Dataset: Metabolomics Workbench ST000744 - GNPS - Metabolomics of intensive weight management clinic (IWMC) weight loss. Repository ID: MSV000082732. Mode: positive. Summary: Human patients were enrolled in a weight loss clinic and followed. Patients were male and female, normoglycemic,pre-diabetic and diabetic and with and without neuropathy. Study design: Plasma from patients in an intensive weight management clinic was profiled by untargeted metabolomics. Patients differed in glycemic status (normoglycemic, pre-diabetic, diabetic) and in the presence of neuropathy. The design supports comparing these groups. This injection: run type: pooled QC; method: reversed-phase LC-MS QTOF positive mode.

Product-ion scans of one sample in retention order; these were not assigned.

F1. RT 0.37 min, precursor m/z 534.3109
517.268 (100), 112.893 (64), 302.735 (46), 286.762 (30), 452.761 (23), 114.889 (18), 320.708 (16), 402.673 (12), 133.083 (12), 244.778 (11)

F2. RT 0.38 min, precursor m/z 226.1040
226.103 (100), 172.853 (77), 114.892 (72), 170.856 (52), 112.898 (51), 167.031 (39), 165.974 (13), 98.922 (11), 144.087 (9), 98.916 (8)

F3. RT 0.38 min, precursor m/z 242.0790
242.078 (100), 183.004 (45), 160.036 (41), 114.892 (21), 112.895 (16), 120.967 (13), 77.970 (10), 121.970 (10), 188.823 (8), 150.978 (7)

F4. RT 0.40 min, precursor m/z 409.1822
409.184 (100), 310.847 (34), 112.896 (18), 114.893 (15), 268.832 (9), 212.870 (7), 136.940 (5), 308.852 (4), 212.971 (4), 210.872 (3)

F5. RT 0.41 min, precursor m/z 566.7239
468.777 (100), 294.873 (72), 292.875 (52), 112.896 (49), 114.893 (48), 136.939 (38), 316.924 (30), 272.824 (27), 218.943 (25), 288.801 (23)

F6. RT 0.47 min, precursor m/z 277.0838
277.084 (100), 112.895 (42), 136.940 (3), 157.050 (3), 96.924 (2), 203.093 (1), 157.014 (1), 138.936 (1)

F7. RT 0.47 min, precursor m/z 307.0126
307.013 (100), 247.128 (6), 114.896 (6), 209.010 (6), 166.947 (5), 112.898 (4), 136.946 (4), 115.040 (4), 209.022 (3), 208.978 (3)

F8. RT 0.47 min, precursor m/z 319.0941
319.097 (100), 138.938 (24), 220.942 (14), 136.940 (13), 218.945 (6), 236.916 (6), 274.908 (4), 94.931 (3), 176.874 (2), 234.912 (1)

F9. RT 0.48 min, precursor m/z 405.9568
389.185 (100), 405.957 (81), 346.022 (38), 105.070 (15), 388.185 (10), 121.065 (10), 106.073 (9), 269.131 (7), 268.127 (7), 122.067 (5)

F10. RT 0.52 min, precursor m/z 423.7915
221.159 (100), 371.257 (78), 284.060 (53), 407.146 (50), 341.917 (50), 326.163 (32), 389.237 (27), 242.009 (21), 133.105 (21), 120.972 (20)

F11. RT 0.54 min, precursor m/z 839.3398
453.166 (100), 425.135 (52), 839.339 (13)

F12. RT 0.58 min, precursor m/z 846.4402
415.211 (100), 432.238 (53), 846.441 (24), 119.086 (12), 281.139 (8), 135.081 (4), 397.201 (3), 295.118 (2)

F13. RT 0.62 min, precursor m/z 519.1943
437.194 (100), 519.196 (18), 459.172 (3)

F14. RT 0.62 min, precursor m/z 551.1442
453.167 (100), 551.141 (10)

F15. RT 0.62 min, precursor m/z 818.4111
415.211 (100), 432.238 (60), 818.411 (41), 387.178 (25), 404.203 (22), 119.085 (10), 281.138 (5), 135.079 (3)

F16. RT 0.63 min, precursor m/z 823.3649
437.193 (100), 823.366 (44), 409.160 (24), 453.165 (6)

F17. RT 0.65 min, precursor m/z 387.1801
105.071 (100), 331.131 (88), 175.015 (24), 121.065 (19), 267.125 (9), 275.071 (7), 369.180 (5), 147.066 (5), 231.074 (4), 93.072 (4)

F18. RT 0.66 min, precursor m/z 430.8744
133.065 (100), 297.134 (77), 395.296 (28), 279.124 (22), 414.203 (18), 413.309 (15), 415.211 (15), 119.087 (9), 367.299 (6), 151.077 (5)

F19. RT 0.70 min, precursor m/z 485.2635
485.265 (100), 71.063 (29), 467.369 (3), 468.372 (2), 450.362 (2), 284.181 (1), 449.357 (1), 450.337 (1), 431.349 (1), 283.173 (1)

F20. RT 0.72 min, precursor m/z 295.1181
133.065 (100), 295.118 (63), 277.219 (36), 277.113 (14), 278.185 (12), 105.073 (11), 151.075 (7), 249.229 (7), 165.021 (6), 162.102 (5)

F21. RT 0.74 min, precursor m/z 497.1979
497.199 (100), 437.193 (63), 363.129 (16), 229.056 (13), 155.018 (2), 143.018 (2), 439.208 (2), 303.108 (2), 438.204 (1), 438.187 (1)

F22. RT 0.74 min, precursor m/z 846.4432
415.211 (100), 432.238 (41), 846.442 (19), 119.086 (10), 281.139 (8), 135.081 (3), 397.200 (3), 295.118 (2)

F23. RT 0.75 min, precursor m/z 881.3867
467.183 (100), 453.166 (49), 881.383 (33)

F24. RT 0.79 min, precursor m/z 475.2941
59.064 (100), 416.218 (59), 458.226 (30), 119.086 (29), 60.066 (19), 120.090 (16), 415.208 (15), 341.072 (10), 88.114 (7), 135.079 (7)

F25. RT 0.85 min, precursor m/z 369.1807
313.120 (100), 369.185 (88), 83.051 (14), 257.057 (12), 175.016 (8), 173.096 (8), 133.065 (6), 219.099 (5), 227.048 (4), 145.103 (3)

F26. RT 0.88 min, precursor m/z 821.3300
437.195 (100), 407.183 (75), 453.167 (68), 423.155 (3)

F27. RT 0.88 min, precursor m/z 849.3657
435.159 (100), 849.377 (33), 453.168 (19), 437.194 (18), 417.216 (4), 416.214 (4), 415.217 (2)

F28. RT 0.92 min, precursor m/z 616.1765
616.175 (100), 557.164 (10), 498.155 (2), 459.292 (2), 599.430 (2), 230.248 (1), 556.202 (1), 133.086 (1), 177.111 (1), 614.190 (1)

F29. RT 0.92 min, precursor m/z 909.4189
495.216 (100), 909.410 (22), 453.168 (17)

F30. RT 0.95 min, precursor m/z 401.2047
401.209 (100), 59.062 (50), 88.113 (38), 89.116 (11), 234.118 (7), 384.187 (6), 233.112 (4), 133.063 (4), 345.145 (4), 188.116 (4)

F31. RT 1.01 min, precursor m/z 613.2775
335.125 (100), 613.285 (20), 301.142 (15), 533.356 (2)

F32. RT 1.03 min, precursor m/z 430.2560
430.250 (100), 413.226 (65), 88.114 (30), 133.063 (17), 413.192 (17), 395.186 (14), 119.084 (11), 279.126 (11), 115.073 (9), 133.099 (8)

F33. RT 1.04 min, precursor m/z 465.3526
465.356 (100), 447.347 (46), 429.338 (42), 405.165 (18), 411.326 (17), 279.235 (8), 401.329 (7), 301.145 (7), 393.307 (6), 401.352 (6)

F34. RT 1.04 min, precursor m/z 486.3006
88.112 (100), 433.367 (78), 469.385 (77), 415.355 (69), 451.375 (58), 469.258 (33), 405.367 (18), 391.357 (15), 399.250 (11), 71.062 (10)

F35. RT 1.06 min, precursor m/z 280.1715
150.026 (100), 149.023 (99), 206.089 (15), 205.086 (6), 121.028 (5), 122.031 (3)

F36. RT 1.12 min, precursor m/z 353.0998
353.099 (100), 336.290 (16), 336.272 (10), 335.266 (7), 317.243 (6), 74.101 (5), 335.234 (4), 89.055 (3), 297.130 (3), 196.125 (3)

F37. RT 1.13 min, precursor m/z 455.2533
455.252 (100), 59.062 (37), 419.344 (3), 391.360 (3), 397.213 (2), 401.338 (2), 420.318 (1), 419.364 (1), 395.122 (1), 335.152 (1)

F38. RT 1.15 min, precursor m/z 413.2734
413.274 (100), 279.125 (11), 59.063 (10), 378.309 (10), 133.062 (10), 360.284 (6), 313.135 (5), 156.987 (5), 301.135 (4), 353.209 (3)

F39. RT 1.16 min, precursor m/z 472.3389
472.339 (100), 455.244 (41), 455.371 (18), 74.098 (17), 399.248 (16), 391.352 (14), 119.086 (12), 395.353 (11), 419.349 (11), 437.347 (10)

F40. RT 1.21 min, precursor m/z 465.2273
465.223 (100), 405.167 (28), 447.346 (6), 429.326 (2), 401.343 (2), 448.159 (2), 429.371 (1), 448.180 (1), 448.337 (1), 301.147 (1)

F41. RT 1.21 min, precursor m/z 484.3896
467.370 (100), 484.390 (68), 431.353 (53), 449.361 (47), 403.357 (39), 421.371 (28), 413.342 (26), 389.342 (11), 407.354 (7), 88.113 (7)

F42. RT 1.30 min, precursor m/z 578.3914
520.340 (100), 578.392 (18), 184.073 (12), 502.328 (5)

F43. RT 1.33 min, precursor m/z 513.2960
513.299 (100), 453.157 (22), 59.063 (16), 460.386 (9), 496.415 (8), 478.393 (8), 281.242 (7), 477.390 (5), 495.400 (5), 496.396 (5)

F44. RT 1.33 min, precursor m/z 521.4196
184.073 (100), 503.334 (60), 185.076 (29), 104.107 (20), 124.999 (6), 105.110 (5), 338.280 (5), 519.690 (5), 86.097 (4), 444.262 (3)

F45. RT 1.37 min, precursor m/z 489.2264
489.227 (100), 59.063 (19), 472.279 (7), 416.214 (3), 415.217 (2), 209.126 (2), 105.071 (2), 119.084 (2), 471.289 (1), 471.356 (1)

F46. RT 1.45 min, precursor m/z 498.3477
498.346 (100), 184.073 (28), 185.076 (16), 186.077 (10), 481.377 (8), 480.337 (5), 481.254 (2), 327.204 (1), 417.372 (1), 125.000 (1)

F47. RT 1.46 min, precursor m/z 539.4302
521.421 (100), 539.425 (63), 503.407 (47), 504.416 (40), 522.423 (22), 391.355 (15), 485.408 (10), 467.379 (8), 468.391 (8), 486.403 (7)

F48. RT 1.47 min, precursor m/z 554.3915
496.339 (100), 184.072 (27), 554.394 (21), 478.330 (5), 519.405 (4), 537.410 (4)

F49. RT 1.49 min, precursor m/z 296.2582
149.024 (100), 279.158 (19), 205.087 (16), 296.262 (4), 121.029 (4)

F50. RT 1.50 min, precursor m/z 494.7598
184.073 (100), 476.396 (89), 440.354 (60), 477.385 (50), 459.380 (42), 458.377 (41), 305.239 (39), 476.371 (37), 454.154 (34), 441.331 (33)

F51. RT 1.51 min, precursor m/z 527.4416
527.443 (100), 59.062 (21), 510.311 (2), 184.072 (2), 492.378 (1), 219.178 (1), 510.393 (1), 467.144 (1), 104.107 (1), 518.321 (1)

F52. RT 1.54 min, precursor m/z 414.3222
414.328 (100), 397.301 (76), 271.157 (72), 397.208 (16), 165.093 (14), 379.315 (12), 351.319 (11), 361.307 (10), 119.087 (9), 133.085 (8)

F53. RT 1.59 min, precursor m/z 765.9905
518.321 (100), 765.981 (27), 459.251 (23), 519.325 (11), 534.295 (3), 104.108 (2), 460.255 (2)

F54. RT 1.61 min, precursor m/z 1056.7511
518.323 (100), 1056.745 (70), 459.246 (5), 534.297 (2)

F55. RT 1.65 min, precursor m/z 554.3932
496.340 (100), 554.394 (15), 184.073 (12), 478.329 (8), 104.108 (3)

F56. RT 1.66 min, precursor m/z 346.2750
346.275 (100), 329.004 (25), 302.033 (16), 284.020 (11), 214.052 (10), 98.985 (10), 252.998 (6), 196.039 (6), 115.125 (5), 251.004 (5)

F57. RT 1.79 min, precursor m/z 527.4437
527.437 (100), 59.062 (15), 468.284 (10), 487.205 (4), 491.329 (4), 510.417 (4), 492.378 (4), 491.302 (3), 104.109 (3), 492.346 (3)

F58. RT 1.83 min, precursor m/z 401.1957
401.197 (100), 319.196 (21), 341.187 (19), 281.179 (8), 343.196 (3), 365.326 (3), 59.064 (3), 352.292 (2), 341.092 (2), 384.317 (2)

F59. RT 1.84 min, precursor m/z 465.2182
235.148 (100), 331.145 (66), 448.352 (50), 465.220 (44), 220.128 (29), 237.161 (29), 223.167 (20), 224.172 (19), 412.328 (17), 430.343 (16)

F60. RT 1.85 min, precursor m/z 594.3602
594.365 (100), 535.278 (16), 559.471 (11), 184.074 (8), 558.466 (6), 577.465 (4), 576.452 (4), 280.239 (3), 534.368 (2), 577.498 (2)

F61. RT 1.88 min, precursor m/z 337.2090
59.063 (100), 319.196 (80), 337.212 (66), 151.098 (32), 320.287 (22), 152.100 (14), 89.061 (9), 279.091 (9), 170.995 (7), 156.978 (5)

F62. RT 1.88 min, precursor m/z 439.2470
319.195 (100), 439.244 (65), 379.218 (18), 135.079 (4), 263.124 (4), 207.101 (4), 320.202 (4), 337.206 (3), 133.066 (3)

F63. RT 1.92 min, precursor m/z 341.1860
341.184 (100), 152.064 (3), 323.181 (3), 309.231 (3), 281.186 (3), 59.064 (2), 181.077 (2), 281.237 (2), 165.063 (1), 151.155 (1)

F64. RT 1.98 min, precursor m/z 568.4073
510.356 (100), 568.408 (18), 184.073 (11), 492.345 (6), 104.108 (2)

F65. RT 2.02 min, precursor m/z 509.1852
509.183 (100), 453.121 (37), 492.222 (21), 223.051 (13), 380.098 (13), 397.059 (10), 436.157 (8), 379.100 (6), 184.074 (6), 104.107 (6)

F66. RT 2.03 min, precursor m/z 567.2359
567.237 (100), 59.063 (14), 549.459 (7), 532.446 (5), 509.387 (4), 447.271 (2), 507.278 (2), 513.405 (2), 526.253 (1), 510.363 (1)

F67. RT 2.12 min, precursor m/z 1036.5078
531.274 (100), 548.300 (53), 1036.507 (51), 397.201 (6), 119.085 (3), 411.184 (3)

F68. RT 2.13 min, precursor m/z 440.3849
440.385 (100), 423.356 (44), 241.154 (36), 240.151 (29), 239.148 (21), 133.086 (8), 405.337 (7), 89.062 (7), 134.090 (6), 387.321 (5)

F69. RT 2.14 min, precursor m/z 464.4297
464.433 (100), 171.138 (92), 88.112 (49), 292.306 (42), 429.329 (34), 310.311 (29), 447.336 (28), 223.171 (22), 446.304 (20), 205.162 (14)

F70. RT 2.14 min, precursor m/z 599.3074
599.307 (100), 531.277 (51), 111.093 (18), 219.172 (8), 581.426 (7), 581.467 (6), 69.048 (5), 582.260 (5), 119.087 (5), 59.064 (4)

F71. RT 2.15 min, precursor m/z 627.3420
627.337 (100), 97.077 (23), 592.449 (9), 610.487 (7), 139.124 (7), 625.487 (6), 59.063 (5), 301.139 (5), 511.182 (3), 595.439 (3)

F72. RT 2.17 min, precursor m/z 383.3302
383.332 (100), 301.144 (18), 301.209 (12), 119.085 (7), 147.118 (4), 211.051 (3), 323.180 (3), 201.131 (3), 159.024 (2), 83.055 (2)

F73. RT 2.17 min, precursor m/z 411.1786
411.179 (100), 310.170 (50), 133.064 (40), 351.197 (15), 351.222 (14), 393.323 (11), 311.180 (8), 370.189 (7), 304.691 (6), 308.152 (5)

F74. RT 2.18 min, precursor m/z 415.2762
295.195 (100), 415.281 (95), 355.221 (23), 119.086 (10), 313.207 (5), 296.198 (2)

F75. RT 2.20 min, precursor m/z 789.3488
511.199 (100), 789.350 (68), 301.140 (13), 455.136 (10), 533.343 (4), 669.357 (4), 729.393 (3), 729.466 (3), 301.213 (2)

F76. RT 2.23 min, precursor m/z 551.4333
551.434 (100), 295.197 (75), 534.294 (50), 119.087 (8), 120.088 (4), 533.458 (4), 515.447 (4), 431.123 (3), 133.068 (3), 313.205 (2)

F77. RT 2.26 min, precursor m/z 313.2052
295.195 (100), 149.022 (29), 91.056 (23), 205.088 (11), 313.209 (8), 281.249 (2)

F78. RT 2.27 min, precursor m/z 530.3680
530.373 (100), 471.307 (27), 274.273 (12), 341.305 (4), 104.108 (3), 489.338 (2), 427.292 (2), 161.018 (1), 528.679 (1), 291.274 (1)

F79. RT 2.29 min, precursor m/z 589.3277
589.327 (100), 59.063 (11), 311.257 (2), 531.279 (1), 572.498 (1), 587.446 (1)

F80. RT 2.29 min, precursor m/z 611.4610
551.439 (100), 295.195 (94), 576.472 (85), 594.479 (79), 524.368 (56), 558.459 (41), 280.232 (12), 404.362 (11), 355.212 (9), 392.361 (9)

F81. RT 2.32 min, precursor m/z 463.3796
463.375 (100), 445.371 (11), 301.137 (7), 403.210 (6), 417.381 (4), 427.356 (4), 342.024 (2), 446.233 (2), 445.324 (2), 223.072 (2)

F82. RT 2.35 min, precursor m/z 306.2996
107.070 (100), 289.275 (80), 89.061 (29), 306.299 (26), 289.204 (9), 271.155 (4), 253.215 (4), 219.164 (4), 88.112 (3), 288.335 (3)

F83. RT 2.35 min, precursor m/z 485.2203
485.223 (100), 429.159 (28), 223.053 (9), 279.120 (4), 324.329 (4), 305.227 (4), 365.257 (3), 241.061 (3), 271.203 (2), 297.116 (2)

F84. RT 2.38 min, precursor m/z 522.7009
184.072 (100), 505.421 (77), 504.340 (51), 487.402 (47), 504.405 (29), 59.061 (24), 491.789 (14), 468.411 (13), 463.248 (13), 451.377 (13)

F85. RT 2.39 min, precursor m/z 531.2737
531.274 (100), 119.085 (36), 472.310 (10), 397.202 (8), 133.064 (8), 411.179 (7), 263.127 (6), 307.118 (4), 235.148 (3), 279.122 (2)

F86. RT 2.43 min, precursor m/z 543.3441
543.344 (100), 506.358 (8), 513.810 (5), 104.107 (4), 506.296 (4), 329.198 (3), 341.305 (3), 459.238 (2), 525.408 (2), 503.240 (2)

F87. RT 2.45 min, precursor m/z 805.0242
805.019 (100), 685.453 (17), 543.358 (16), 745.413 (10), 745.315 (9), 522.315 (8), 463.221 (8), 524.369 (7), 546.345 (7), 104.110 (7)

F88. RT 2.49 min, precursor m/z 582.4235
524.371 (100), 582.424 (18), 300.290 (13), 184.073 (8), 506.360 (5)

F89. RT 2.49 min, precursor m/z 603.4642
603.464 (100), 321.210 (75), 339.222 (2)

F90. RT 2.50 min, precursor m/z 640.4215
584.256 (100), 623.312 (31), 528.192 (28), 622.445 (24), 583.257 (20), 359.217 (17), 362.229 (16), 527.190 (14), 623.499 (14), 360.221 (11)

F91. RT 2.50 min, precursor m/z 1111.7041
546.354 (100), 1111.705 (42), 487.279 (7), 581.245 (6), 659.266 (5), 474.378 (5), 475.370 (4), 660.293 (4), 637.331 (3), 475.346 (3)

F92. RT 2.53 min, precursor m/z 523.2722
505.424 (100), 523.279 (64), 403.211 (60), 469.402 (20), 487.418 (15), 463.220 (12), 463.130 (9), 488.402 (8), 363.309 (8), 184.074 (8)

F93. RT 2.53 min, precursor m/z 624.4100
624.415 (100), 59.064 (16), 589.479 (10), 607.505 (8), 607.470 (4), 589.510 (4), 571.498 (3), 607.480 (3), 562.352 (2), 184.075 (2)

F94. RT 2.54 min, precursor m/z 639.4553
583.248 (100), 639.456 (25), 527.187 (22), 582.247 (22), 526.184 (11), 622.315 (8), 338.025 (5), 394.092 (4), 337.025 (4), 395.093 (4)

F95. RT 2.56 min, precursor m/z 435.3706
239.145 (100), 418.245 (52), 417.345 (52), 399.328 (48), 417.378 (33), 133.090 (30), 291.233 (22), 400.291 (19), 418.206 (13), 133.101 (7)

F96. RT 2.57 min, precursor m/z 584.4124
219.175 (100), 220.177 (76), 567.461 (6), 549.461 (4), 163.111 (3), 203.142 (3), 204.150 (2)

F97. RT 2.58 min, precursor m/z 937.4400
659.286 (100), 937.440 (98), 301.140 (35)

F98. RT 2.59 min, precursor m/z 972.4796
637.306 (100), 654.332 (37), 972.483 (31), 638.311 (18), 581.244 (14), 655.335 (6), 525.181 (2)

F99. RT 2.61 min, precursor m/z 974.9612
637.307 (100), 974.961 (81), 659.287 (79), 654.334 (22), 638.308 (20), 581.244 (14), 660.297 (11), 655.342 (5), 639.309 (4), 966.445 (4)

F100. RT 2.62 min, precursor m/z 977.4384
659.287 (100), 977.435 (99), 660.288 (15)
